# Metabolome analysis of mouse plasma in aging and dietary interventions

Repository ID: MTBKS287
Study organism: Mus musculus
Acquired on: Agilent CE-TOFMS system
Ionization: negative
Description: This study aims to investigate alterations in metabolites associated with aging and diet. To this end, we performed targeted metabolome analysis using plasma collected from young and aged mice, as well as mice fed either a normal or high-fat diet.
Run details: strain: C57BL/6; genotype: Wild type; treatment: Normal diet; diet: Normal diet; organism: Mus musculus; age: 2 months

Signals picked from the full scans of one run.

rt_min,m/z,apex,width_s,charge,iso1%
8.87,120.209,6.7e3,6,-,-
8.87,120.990,2.3e3,4,-,-
8.89,92.492,1.9e3,7,-,-
8.89,208.945,1.4e3,7,-,-
8.90,120.173,7.2e3,8,-,-
8.90,110.973,4.9e3,7,-,-
8.91,60.184,7.0e3,33,-,-
8.91,92.341,3.1e3,7,-,-
8.91,61.600,1.7e3,6,-,-
8.92,98.960,4.7e3,6,-,-
8.92,58.896,4.3e3,5,-,-
8.92,124.955,3.2e3,5,-,-
8.92,61.764,1.5e3,5,-,-
8.93,196.925,5.6e3,6,-,-
8.93,79.956,2.6e3,6,-,-
8.93,121.740,1.4e3,5,-,-
8.94,60.166,7.0e3,15,-,-
8.94,120.945,2.4e3,6,-,-
8.94,121.855,1.4e3,5,-,-
8.96,119.859,8.3e3,6,-,-
8.96,118.123,2.0e3,9,-,-
8.96,118.419,1.9e3,3,-,-
8.96,118.933,1.8e3,6,-,-
8.97,120.817,2.7e3,4,-,-
8.98,118.875,1.6e3,5,-,-
8.99,119.936,6.8e3,3,-,-
9.01,60.872,2.8e3,7,-,-
9.01,194.983,2.6e3,11,-,-
9.01,62.028,2.3e3,5,-,-
9.01,118.837,1.9e3,9,-,-
9.01,92.559,1.7e3,5,-,-
9.01,92.604,1.5e3,7,-,-
9.02,118.920,1.8e3,5,-,-
9.02,66.000,1.4e3,13,-,-
9.03,121.547,1.7e3,11,-,-
9.04,58.910,4.2e3,5,-,-
9.04,121.284,2.1e3,7,-,-
9.06,120.574,3.5e3,7,-,-
9.06,89.024,1.5e3,87,-,-
9.06,117.944,1.4e3,7,-,-
